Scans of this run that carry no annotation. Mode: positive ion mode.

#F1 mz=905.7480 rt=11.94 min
577.5146 : 5
578.5159 : 6
603.5306 : 34
604.5342 : 67
605.5446 : 65
606.5510 : 100
607.5576 : 4
608.5660 : 4
623.4969 : 4
625.5150 : 2
631.5693 : 4
632.5692 : 8
888.8031 : 6

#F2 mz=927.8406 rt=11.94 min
575.4946 : 9
578.5137 : 26
600.5057 : 21
601.5143 : 23
602.5193 : 22
603.5392 : 14
604.5334 : 31
605.5648 : 7
606.5564 : 24
626.5132 : 15
626.5821 : 16
627.5295 : 57
628.5398 : 100
629.5468 : 49
630.5458 : 61
653.6368 : 16
654.5464 : 37
654.6304 : 16
812.6953 : 14
892.7733 : 14
905.7798 : 12
910.7921 : 82

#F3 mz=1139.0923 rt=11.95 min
262.2528 : 2
264.2697 : 6
598.5809 : 2
600.6047 : 7
602.6176 : 2
620.6171 : 2
626.6066 : 2
756.7272 : 3
770.7102 : 2
770.7363 : 3
784.7469 : 10
854.8264 : 20
856.8412 : 70
858.8338 : 4
858.8776 : 3
868.8372 : 6
874.8743 : 2
882.8605 : 53
884.8736 : 18
896.9069 : 2
900.8700 : 3
1139.0939 : 100

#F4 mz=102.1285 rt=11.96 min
57.0751 : 1
58.0691 : 27
60.0488 : 27
60.0847 : 17
72.0842 : 5
73.0916 : 1
74.0994 : 21
102.1296 : 100

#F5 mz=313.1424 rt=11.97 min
91.0555 : 78
121.0279 : 6
149.0254 : 100
205.0789 : 19
205.0991 : 8
239.0714 : 12

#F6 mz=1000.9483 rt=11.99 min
116.1437 : 4
601.5366 : 3
603.5367 : 12
605.5399 : 2
629.5419 : 6
631.5598 : 3
643.5901 : 3
671.6240 : 5
671.6522 : 3
673.6290 : 4
673.6445 : 7
675.6520 : 4
699.6580 : 6
701.6768 : 100
703.6934 : 31
715.6550 : 3
717.6934 : 3
727.6926 : 3
729.6981 : 3
983.9402 : 18
1000.9460 : 95

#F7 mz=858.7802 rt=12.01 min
261.2152 : 3
552.5021 : 2
559.4761 : 24
561.4867 : 100
563.5004 : 13
563.5193 : 2
573.4827 : 22
575.4841 : 8
575.5077 : 10
577.5076 : 3
578.5300 : 16
585.4921 : 8
587.4913 : 27
589.5096 : 6
599.5002 : 49
600.4993 : 13
601.5175 : 62
602.5295 : 3
602.6301 : 3
603.5349 : 3
793.5413 : 3
841.7155 : 33

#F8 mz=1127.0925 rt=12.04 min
264.2691 : 1
606.6158 : 3
614.6212 : 2
634.6478 : 1
758.7343 : 2
786.7706 : 3
842.8229 : 7
844.8444 : 23
862.8575 : 3
870.8599 : 46
872.8763 : 6
888.8723 : 3
898.8741 : 2
898.9045 : 2
1127.0961 : 100

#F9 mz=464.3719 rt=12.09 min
74.0987 : 75
84.0830 : 4
88.1119 : 6
147.0640 : 3
149.0579 : 3
183.1197 : 4
197.1303 : 10
207.0279 : 4
223.0697 : 8
341.0323 : 2
343.0023 : 4
343.0200 : 5
429.0932 : 18
431.0885 : 22
447.0930 : 15
447.1220 : 21
464.3755 : 100

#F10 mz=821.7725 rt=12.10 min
520.4435 : 3
521.4545 : 36
522.4583 : 70
523.4692 : 31
524.4741 : 52
547.4700 : 51
548.4750 : 100
549.4851 : 32
550.4894 : 65
575.5013 : 29
576.5052 : 69
577.5165 : 9
578.5212 : 18
603.5312 : 6
604.5375 : 18
804.7122 : 8
819.1054 : 2

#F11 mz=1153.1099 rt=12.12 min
264.2689 : 5
586.5895 : 2
612.6046 : 2
614.6218 : 9
634.6517 : 2
784.7512 : 10
812.7656 : 2
868.8427 : 27
870.8585 : 66
872.8730 : 7
888.8643 : 3
896.8728 : 45
898.8896 : 10
1153.1117 : 100

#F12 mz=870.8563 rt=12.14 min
261.2208 : 3
263.2375 : 2
264.2678 : 6
337.2718 : 2
549.4839 : 6
571.4692 : 16
573.4843 : 100
575.5001 : 45
577.5135 : 2
597.4831 : 36
599.4993 : 54
601.5144 : 4
614.6212 : 6
835.7137 : 5
853.7218 : 45
870.8520 : 31

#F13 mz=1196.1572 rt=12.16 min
264.2673 : 3
612.5987 : 3
614.6207 : 8
810.7643 : 10
894.8561 : 37
896.8727 : 100
898.8880 : 14
1179.1245 : 73
1196.1478 : 11

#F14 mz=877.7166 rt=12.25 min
575.5012 : 4
576.5048 : 8
577.5164 : 60
578.5203 : 100
579.5282 : 4
580.5322 : 5
603.5317 : 35
604.5356 : 66
606.5487 : 2
860.7728 : 5

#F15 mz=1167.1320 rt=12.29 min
264.2708 : 3
600.6066 : 5
602.6246 : 2
620.6293 : 3
628.6276 : 3
784.7313 : 1
784.7634 : 1
798.7842 : 2
812.7822 : 5
866.8090 : 1
882.8557 : 35
884.8718 : 54
886.8583 : 1
886.9022 : 3
896.8914 : 3
902.8653 : 1
902.8871 : 3
910.8856 : 11
912.9099 : 2
1167.1218 : 100

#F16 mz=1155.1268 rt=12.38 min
266.2837 : 1
614.6213 : 1
616.6364 : 3
634.6467 : 4
652.6526 : 1
786.7656 : 4
804.7764 : 1
855.7360 : 1
870.8586 : 11
872.8748 : 28
890.8838 : 4
898.8906 : 29
900.9019 : 1
916.9005 : 3
1155.1270 : 100

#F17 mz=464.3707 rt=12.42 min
73.0495 : 4
74.0987 : 74
88.1139 : 10
102.1313 : 5
116.1473 : 5
207.0305 : 10
223.0620 : 13
341.0127 : 16
343.0137 : 23
363.1950 : 9
373.9587 : 3
381.2155 : 7
404.2776 : 3
417.3231 : 4
429.0770 : 18
429.0968 : 11
431.0801 : 16
447.1007 : 11
447.1219 : 16
447.1712 : 3
447.3621 : 7
464.3727 : 100

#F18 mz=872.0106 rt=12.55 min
261.2201 : 4
549.4855 : 3
550.4878 : 5
571.4694 : 7
572.4721 : 15
573.4847 : 48
574.4871 : 100
575.5005 : 23
576.5039 : 45
597.4849 : 15
598.4883 : 36
599.5009 : 23
600.5037 : 51
602.5195 : 4
836.7166 : 7
854.7253 : 70

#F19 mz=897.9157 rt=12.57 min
575.5012 : 6
576.5044 : 12
597.4843 : 14
598.4863 : 31
599.4991 : 50
600.5029 : 100
601.5151 : 15
602.5195 : 27
624.5059 : 5
862.7323 : 6
880.7421 : 64

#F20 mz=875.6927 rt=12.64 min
263.2365 : 2
575.5014 : 58
576.5050 : 100
577.5168 : 40
578.5205 : 69
601.5162 : 44
602.5206 : 86
603.5320 : 9
604.5353 : 18
840.7493 : 2
858.7578 : 19
875.7006 : 4

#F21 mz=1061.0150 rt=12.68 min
549.4863 : 1
563.4981 : 1
577.5165 : 12
591.5328 : 2
605.5477 : 7
633.5790 : 1
647.5964 : 1
661.6091 : 1
675.6283 : 1
689.6401 : 2
703.6590 : 1
731.6888 : 1
759.7175 : 7
761.7341 : 23
773.7337 : 2
787.7499 : 15
789.7640 : 1
801.7715 : 1
815.7790 : 1
902.8036 : 1
1061.0153 : 100

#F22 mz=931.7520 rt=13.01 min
74.0988 : 2
102.1293 : 2
601.5158 : 7
602.5226 : 11
603.5303 : 20
604.5356 : 32
605.5459 : 2
606.5475 : 3
629.5418 : 4
630.5540 : 8
631.5622 : 35
632.5654 : 62
633.5759 : 8
634.5805 : 13
658.5810 : 3
849.6880 : 2
914.8143 : 9
931.7636 : 100

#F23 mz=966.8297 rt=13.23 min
88.1138 : 5
599.4999 : 2
601.5159 : 2
617.5240 : 2
881.7498 : 86
883.7678 : 4
884.7712 : 24
906.6576 : 2
906.7520 : 8
908.7671 : 18
922.7698 : 3
966.8389 : 100

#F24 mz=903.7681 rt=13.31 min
601.5164 : 7
602.5199 : 15
603.5314 : 57
604.5355 : 100
605.5460 : 7
606.5507 : 12
630.5509 : 2
886.7882 : 7

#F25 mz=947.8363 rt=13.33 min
88.1134 : 100
89.1161 : 11
601.5153 : 6
602.5172 : 7
603.5345 : 6
604.5312 : 4
865.7307 : 5
879.7358 : 13
881.7408 : 8
930.7651 : 4

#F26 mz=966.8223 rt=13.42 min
88.1121 : 5
327.2267 : 2
577.4964 : 3
601.5193 : 3
625.5040 : 4
643.5256 : 3
881.7524 : 100
884.7227 : 4
884.7633 : 15
906.7621 : 12
908.7733 : 18
922.7269 : 7
922.7556 : 4

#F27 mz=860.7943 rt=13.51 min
263.2345 : 3
547.4691 : 3
561.4852 : 86
562.4884 : 2
563.5006 : 100
565.5158 : 2
573.4869 : 13
575.5007 : 54
577.5176 : 7
578.5204 : 3
587.5016 : 44
589.5165 : 31
601.5147 : 61
602.5200 : 2
603.5304 : 17
604.5325 : 2
825.7292 : 6
843.7386 : 22

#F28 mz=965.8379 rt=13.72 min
327.2263 : 6
599.5071 : 2
602.5209 : 3
603.5243 : 2
617.5101 : 6
625.5169 : 2
643.5251 : 10
665.5145 : 2
879.7408 : 5
880.7418 : 100
882.7505 : 7
883.7615 : 64
905.6417 : 3
905.7432 : 20
907.7682 : 46
921.7430 : 20
962.6733 : 3
965.8297 : 71

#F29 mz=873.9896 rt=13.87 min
263.2369 : 3
573.4864 : 21
574.4905 : 40
575.5032 : 53
576.5060 : 100
577.5178 : 6
578.5214 : 11
599.5029 : 27
600.5065 : 62
601.5184 : 14
602.5215 : 31
838.7343 : 5
856.7451 : 45

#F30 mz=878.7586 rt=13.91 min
576.5054 : 4
577.5163 : 70
578.5194 : 67
579.5267 : 100
580.5327 : 3
581.5364 : 2
603.5316 : 11
604.5351 : 38
605.5439 : 88
607.5578 : 2
861.7823 : 5

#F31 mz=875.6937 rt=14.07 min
263.2365 : 2
574.4900 : 2
575.5012 : 57
576.5052 : 100
577.5162 : 41
578.5200 : 70
601.5164 : 43
602.5204 : 86
603.5312 : 8
604.5366 : 17
840.7493 : 3
858.7538 : 18
875.7021 : 7

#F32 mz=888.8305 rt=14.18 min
575.4981 : 10
577.5140 : 3
587.5018 : 4
589.5140 : 100
590.5203 : 3
591.5312 : 46
601.5159 : 44
602.5143 : 2
603.5298 : 28
615.5289 : 11
617.5435 : 4
853.7534 : 2
871.7660 : 15

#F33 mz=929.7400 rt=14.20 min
575.5000 : 2
578.5233 : 2
600.5028 : 3
601.5154 : 13
602.5199 : 20
603.5292 : 8
604.5361 : 12
606.5595 : 2
627.5242 : 2
628.5374 : 5
629.5477 : 20
630.5516 : 42
631.5627 : 12
632.5633 : 22
634.5871 : 2
912.8071 : 17
929.7535 : 100

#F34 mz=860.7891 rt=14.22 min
263.2343 : 3
339.2863 : 2
549.4888 : 2
561.4868 : 83
562.4973 : 4
563.5007 : 100
573.4821 : 14
575.5028 : 54
577.5177 : 8
578.5192 : 2
587.5024 : 45
589.5161 : 28
589.5527 : 3
601.5159 : 67
603.5319 : 21
604.5335 : 3
825.7239 : 3
843.7338 : 24

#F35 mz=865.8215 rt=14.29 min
59.0631 : 4
88.1133 : 5
552.5062 : 4
563.4951 : 12
564.5023 : 23
565.5143 : 53
566.5174 : 83
576.4984 : 4
577.5153 : 42
578.5190 : 73
579.5294 : 7
580.5310 : 6
583.5275 : 4
591.5312 : 48
592.5338 : 100
603.5279 : 4
605.5450 : 8
606.5518 : 17
609.5422 : 5
805.5861 : 6
848.7726 : 6

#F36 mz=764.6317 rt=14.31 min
102.1283 : 12
137.1298 : 4
465.3373 : 5
465.3589 : 21
465.3899 : 29
467.3735 : 49
467.4089 : 49
491.3752 : 73
491.4122 : 50
493.3884 : 26
493.4195 : 23
519.4352 : 37
519.4615 : 9
521.4543 : 24
547.4680 : 47
549.4797 : 23
575.4961 : 100
577.5140 : 21
579.5168 : 16
579.5361 : 15
603.5372 : 16
747.6473 : 9

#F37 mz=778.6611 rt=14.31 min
116.1442 : 14
221.0462 : 10
237.0408 : 4
461.2793 : 4
473.3283 : 14
479.3726 : 10
479.4009 : 3
481.4173 : 8
505.3764 : 5
507.4425 : 3
519.4460 : 3
533.4189 : 3
535.4544 : 3
547.4744 : 3
561.4878 : 6
575.4865 : 8
603.5201 : 10
725.6170 : 3
743.6141 : 56
761.6027 : 5
761.6308 : 4
778.6587 : 100

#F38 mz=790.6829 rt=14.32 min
261.2155 : 1
263.2333 : 2
313.2726 : 2
489.3874 : 2
491.3685 : 7
491.4054 : 11
493.3775 : 5
493.4243 : 19
495.4386 : 3
517.4147 : 8
519.4374 : 13
545.4475 : 3
547.4504 : 4
547.4825 : 3
573.4842 : 11
575.4979 : 3
601.5129 : 7
603.5298 : 2
605.5445 : 13
773.6222 : 2
773.6456 : 2
790.6829 : 100

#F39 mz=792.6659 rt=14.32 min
491.4016 : 10
493.3875 : 25
493.4219 : 63
495.4398 : 70
519.4395 : 100
521.4535 : 69
547.4697 : 70
549.4787 : 28
549.5104 : 3
575.5001 : 82
577.4906 : 6
577.5148 : 12
603.5311 : 31
607.5585 : 3
757.6825 : 6
775.6768 : 14
790.1718 : 6

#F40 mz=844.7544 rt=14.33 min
261.2204 : 3
263.2360 : 2
545.4545 : 24
547.4692 : 100
549.4852 : 21
571.4687 : 16
573.4839 : 60
575.4982 : 6
599.5004 : 40
601.5149 : 15
809.6967 : 6
827.7080 : 29

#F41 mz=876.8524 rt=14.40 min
265.2520 : 2
575.5005 : 9
576.5043 : 7
577.5155 : 100
578.5198 : 5
579.5266 : 9
602.5197 : 5
603.5312 : 71
605.5442 : 4
859.7676 : 5

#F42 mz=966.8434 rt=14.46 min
618.5109 : 2
881.7507 : 100
884.7644 : 10
906.7573 : 2
908.7703 : 16
922.7281 : 3
922.7537 : 2
966.8373 : 43

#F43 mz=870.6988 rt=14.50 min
261.2177 : 4
549.4892 : 7
571.4692 : 15
573.4843 : 100
575.5016 : 48
597.4839 : 34
599.4990 : 50
601.5135 : 5
835.7127 : 4
853.7221 : 49

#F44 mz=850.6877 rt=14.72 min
549.4844 : 8
550.4876 : 6
551.4998 : 51
575.5008 : 2
576.5038 : 7
577.5154 : 100
578.5192 : 3
579.5256 : 5
605.5445 : 5
850.6939 : 6

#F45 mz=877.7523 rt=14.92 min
575.5010 : 4
576.5035 : 7
577.5156 : 57
578.5196 : 100
579.5264 : 4
580.5327 : 4
603.5310 : 33
604.5350 : 65
606.5508 : 2
860.7714 : 4

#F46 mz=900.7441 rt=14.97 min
599.5018 : 5
600.5057 : 2
601.5170 : 100
602.5198 : 3
603.5322 : 53
883.7690 : 16

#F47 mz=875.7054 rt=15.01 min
263.2375 : 2
575.4999 : 56
576.5047 : 100
577.5160 : 39
578.5200 : 65
601.5169 : 41
602.5200 : 81
603.5338 : 8
604.5349 : 16
840.7495 : 2
858.7582 : 17
875.7032 : 10

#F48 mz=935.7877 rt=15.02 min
102.1302 : 1
577.5184 : 1
601.5134 : 1
605.5466 : 1
606.5427 : 1
606.5655 : 1
625.5147 : 1
633.5656 : 1
634.5710 : 1
634.5919 : 1
635.5862 : 1
636.6028 : 3
651.5247 : 1
653.5392 : 1
662.6260 : 1
750.4370 : 1
853.7222 : 13
877.7216 : 6
891.6949 : 1
918.7299 : 1
932.8566 : 1
935.7971 : 100

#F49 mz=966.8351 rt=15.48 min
881.7502 : 100
884.7644 : 8
906.7510 : 6
908.7717 : 14
922.7513 : 6
966.8377 : 39

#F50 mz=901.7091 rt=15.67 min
599.4969 : 2
600.5060 : 5
601.5165 : 53
602.5195 : 100
603.5322 : 28
604.5341 : 52
866.7601 : 2
884.7750 : 19
901.7171 : 17

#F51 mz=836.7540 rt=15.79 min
88.1140 : 1
523.4791 : 1
535.4684 : 2
537.4846 : 26
538.4837 : 1
539.5005 : 1
549.4842 : 7
550.4860 : 1
551.4995 : 4
562.4879 : 2
563.5004 : 34
565.5143 : 3
575.5046 : 1
576.5070 : 1
577.5143 : 20
591.5312 : 5
716.4720 : 1
801.6543 : 1
801.7104 : 1
819.7298 : 1
836.7637 : 100

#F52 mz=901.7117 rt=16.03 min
599.4996 : 3
600.5040 : 5
601.5156 : 56
602.5201 : 100
603.5324 : 28
604.5349 : 50
866.7631 : 3
884.7718 : 20
901.7167 : 19

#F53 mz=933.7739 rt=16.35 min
74.0991 : 1
102.1286 : 1
576.5067 : 1
577.5176 : 1
578.5198 : 1
603.5295 : 4
604.5348 : 6
605.5447 : 3
606.5518 : 4
616.4951 : 1
631.5624 : 3
632.5665 : 5
633.5748 : 8
634.5820 : 13
636.6025 : 1
651.5323 : 1
660.6036 : 1
851.7051 : 6
875.6982 : 1
898.7557 : 1
916.8160 : 1
933.7864 : 100

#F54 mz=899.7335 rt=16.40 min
577.5170 : 3
578.5201 : 5
599.5013 : 41
600.5040 : 76
601.5162 : 57
602.5201 : 100
603.5338 : 6
604.5348 : 10
626.5177 : 3
864.7476 : 5
881.7581 : 4
882.7584 : 52

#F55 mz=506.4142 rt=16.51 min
88.1136 : 23
116.1446 : 100
506.4156 : 30

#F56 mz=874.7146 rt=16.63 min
263.2366 : 2
575.5015 : 100
576.5047 : 4
577.5163 : 71
600.5057 : 2
601.5168 : 83
603.5316 : 17
857.7542 : 13

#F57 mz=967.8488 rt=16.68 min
882.7538 : 100
885.7736 : 4
907.7615 : 18
907.8064 : 3
909.7762 : 21
923.7451 : 4
967.8378 : 64

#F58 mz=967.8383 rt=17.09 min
827.6992 : 3
851.7006 : 2
881.7388 : 3
882.7521 : 100
885.7662 : 6
885.7957 : 2
907.7620 : 15
909.7354 : 3
909.7834 : 20
923.7584 : 3
967.8373 : 60

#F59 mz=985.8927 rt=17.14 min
100.1131 : 2
102.1304 : 4
601.5268 : 2
602.5313 : 2
603.5202 : 2
603.5484 : 2
605.5485 : 2
685.5989 : 2
686.6051 : 3
688.6298 : 2
825.6882 : 2
827.6855 : 7
856.7253 : 2
879.7290 : 13
884.8058 : 2
900.6984 : 3
903.7342 : 35
927.7310 : 4
932.6931 : 3
968.7218 : 2
968.8749 : 2
985.8870 : 100

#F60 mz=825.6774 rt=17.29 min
523.4688 : 1
524.4713 : 2
525.4801 : 1
550.4884 : 1
551.4996 : 11
552.5042 : 19
569.4498 : 1
579.5270 : 1
580.5345 : 2
825.6888 : 100

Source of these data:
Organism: Homo sapiens
Dose: 1 uM
Time: 7 days
Method: positive ion mode
Material: white adipose tissue
Study: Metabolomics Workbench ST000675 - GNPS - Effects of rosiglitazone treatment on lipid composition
